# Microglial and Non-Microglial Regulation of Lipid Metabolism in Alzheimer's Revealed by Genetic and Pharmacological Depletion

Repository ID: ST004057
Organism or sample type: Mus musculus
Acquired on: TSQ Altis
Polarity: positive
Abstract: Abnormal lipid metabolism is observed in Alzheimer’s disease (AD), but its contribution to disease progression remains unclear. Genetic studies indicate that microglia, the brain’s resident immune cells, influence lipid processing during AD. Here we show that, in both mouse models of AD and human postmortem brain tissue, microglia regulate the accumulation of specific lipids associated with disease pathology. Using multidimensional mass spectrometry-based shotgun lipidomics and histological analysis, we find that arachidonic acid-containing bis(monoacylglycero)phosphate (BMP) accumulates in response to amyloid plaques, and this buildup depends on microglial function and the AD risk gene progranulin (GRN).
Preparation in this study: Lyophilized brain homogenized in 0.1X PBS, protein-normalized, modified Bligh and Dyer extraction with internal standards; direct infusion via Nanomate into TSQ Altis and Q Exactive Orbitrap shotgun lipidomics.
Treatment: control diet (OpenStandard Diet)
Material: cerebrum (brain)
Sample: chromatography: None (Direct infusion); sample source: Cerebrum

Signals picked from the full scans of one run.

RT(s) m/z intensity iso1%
25 538.0 3.0e4 -
25 585.5 2.8e4 -
25 298.1 2.8e4 -
25 497.3 2.7e4 -
25 486.3 2.0e4 -
25 176.0 1.7e4 -
25 156.0 1.6e4 -
25 558.2 1.2e4 -
26 379.2 6.6e5 13
26 285.1 4.0e5 11
26 309.1 1.9e5 -
26 295.1 1.5e5 -
26 404.2 1.2e5 -
26 293.1 1.0e5 -
26 405.2 8.7e4 -
26 307.3 6.7e4 -
26 284.1 4.2e4 -
26 381.9 4.1e4 -
26 490.2 2.8e4 -
26 572.2 2.7e4 -
26 441.7 2.1e4 -
26 491.2 1.9e4 -
26 330.2 1.8e4 -
27 311.1 1.5e5 -
27 224.1 2.6e4 -
27 288.2 2.4e4 -
27 312.6 2.1e4 -
27 300.3 6.9e3 -
28 338.0 4.3e5 -
28 209.0 1.4e5 -
28 207.0 1.0e5 -
28 473.2 5.0e4 -
28 206.0 2.8e4 -
28 472.5 2.8e4 -
28 162.0 2.0e4 -
29 321.1 4.6e5 -
29 183.0 4.6e5 17
29 323.1 8.2e4 -
29 150.2 1.1e4 -
